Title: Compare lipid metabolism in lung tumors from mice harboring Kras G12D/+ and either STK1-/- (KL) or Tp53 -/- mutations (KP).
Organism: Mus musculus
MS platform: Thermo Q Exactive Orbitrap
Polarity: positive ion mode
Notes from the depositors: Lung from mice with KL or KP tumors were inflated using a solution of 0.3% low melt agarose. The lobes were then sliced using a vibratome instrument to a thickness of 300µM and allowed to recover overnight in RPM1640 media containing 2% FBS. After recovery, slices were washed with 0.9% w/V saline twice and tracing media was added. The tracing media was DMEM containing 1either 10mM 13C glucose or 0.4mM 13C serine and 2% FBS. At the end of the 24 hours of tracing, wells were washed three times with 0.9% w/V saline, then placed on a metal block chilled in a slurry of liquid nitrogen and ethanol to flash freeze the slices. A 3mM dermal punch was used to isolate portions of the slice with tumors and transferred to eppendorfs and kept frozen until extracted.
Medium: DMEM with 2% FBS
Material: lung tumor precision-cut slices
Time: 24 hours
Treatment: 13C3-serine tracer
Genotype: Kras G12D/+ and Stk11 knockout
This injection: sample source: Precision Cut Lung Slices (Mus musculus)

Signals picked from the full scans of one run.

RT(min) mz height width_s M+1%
13.11 704.559 6.3e6 6 59
13.11 804.591 4.5e6 7 54
13.11 941.699 4.5e6 14 52
13.11 849.656 3.7e6 8 37
13.11 790.559 3.2e6 50 -
13.11 689.644 2.7e6 6 47
13.11 655.470 2.6e6 5 37
13.11 975.741 2.5e6 13 -
13.11 694.598 2.4e6 8 63
13.11 592.530 2.0e6 3 40
13.11 852.647 1.6e6 14 61
13.11 829.679 1.3e6 7 -
13.11 757.555 1.2e6 17 -
13.11 748.585 1.1e6 7 -
13.11 867.683 9.2e5 15 -
13.11 859.667 8.7e5 7 66
13.11 770.651 6.8e5 7 -
13.11 844.584 6.6e5 6 -
13.12 875.710 2.5e6 17 55
13.12 878.684 1.4e6 5 55
13.12 1048.758 9.7e5 6 -
13.12 991.715 6.7e5 12 -
13.12 846.621 6.6e5 11 -
13.12 656.583 6.0e5 3 -
13.13 810.682 1.8e6 5 -
13.13 780.626 1.1e6 5 -
13.13 841.577 7.0e5 12 -
13.13 572.525 3.6e6 6 43
13.13 699.553 1.5e6 7 -
13.13 950.780 1.2e6 15 -
13.13 886.629 9.3e5 7 -
13.13 925.785 7.4e5 12 -
13.13 1232.003 7.1e5 3 -
13.13 614.553 7.0e5 5 -
13.14 782.597 5.2e6 5 -
13.14 689.511 3.6e6 6 39
13.15 667.529 4.7e6 5 55
13.15 666.579 3.1e6 6 45
13.15 798.602 3.1e6 13 -
13.15 631.470 3.0e6 6 41
13.15 649.518 2.8e6 4 34
13.15 940.679 9.4e5 5 -
13.15 624.520 9.3e5 6 -
13.15 677.571 8.6e5 5 67
13.15 670.598 8.4e5 4 -
13.16 642.545 2.1e6 5 50
13.16 706.575 1.7e6 4 42
13.16 813.547 1.4e6 24 30
13.16 1208.003 1.1e6 4 63
13.16 872.637 1.0e6 21 -
13.16 622.540 9.4e5 7 -
13.16 948.735 9.1e5 5 90
13.16 700.558 8.4e5 4 -
13.16 623.544 6.3e5 3 -
13.16 708.544 6.2e5 17 -
13.16 518.369 6.1e5 20 -
13.17 992.761 6.9e5 7 64
13.17 912.838 6.7e5 15 -
13.17 717.546 6.3e5 5 -
13.17 771.638 6.3e5 5 -
13.18 1122.774 4.3e6 5 61
13.18 799.606 1.6e6 12 -
13.18 791.562 1.4e6 12 -
13.18 770.604 1.4e6 8 -
13.19 829.746 8.7e5 9 -
13.19 810.637 8.1e5 7 -
13.19 1177.830 7.5e5 4 -
13.20 836.669 3.1e6 7 -
13.20 974.750 1.6e6 6 -
13.20 774.627 7.6e5 4 -
13.21 976.757 7.5e5 4 -
13.22 914.664 5.4e6 7 68
13.22 872.616 2.4e6 7 66
13.22 1342.901 8.8e5 5 -
13.22 807.664 5.8e5 4 -
13.23 626.522 3.5e6 6 26
13.23 828.744 1.6e6 12 -
13.23 621.601 1.1e6 5 59
13.23 681.485 9.8e5 7 -
13.23 587.548 9.3e5 9 -
13.23 1594.270 8.9e5 4 -
13.23 673.559 5.9e5 12 -
13.24 665.511 6.2e6 6 46
13.24 960.735 1.9e6 6 62
13.24 620.598 1.7e6 6 -
13.24 796.739 1.1e6 15 -
13.24 1000.758 8.3e5 6 62
13.24 1510.158 7.8e5 7 67
13.24 611.560 6.4e5 4 -
13.25 618.546 4.0e6 5 52
13.25 722.681 9.6e5 13 73
13.25 1560.173 8.4e5 5 104
13.25 640.530 8.4e5 4 -
13.26 664.624 3.7e6 5 50
13.26 692.625 3.1e6 11 -
13.26 802.572 3.0e6 7 52
13.26 698.255 2.9e6 5 61
13.26 1098.773 2.7e6 5 81
13.26 666.545 1.9e6 5 61
13.26 626.572 1.3e6 6 52
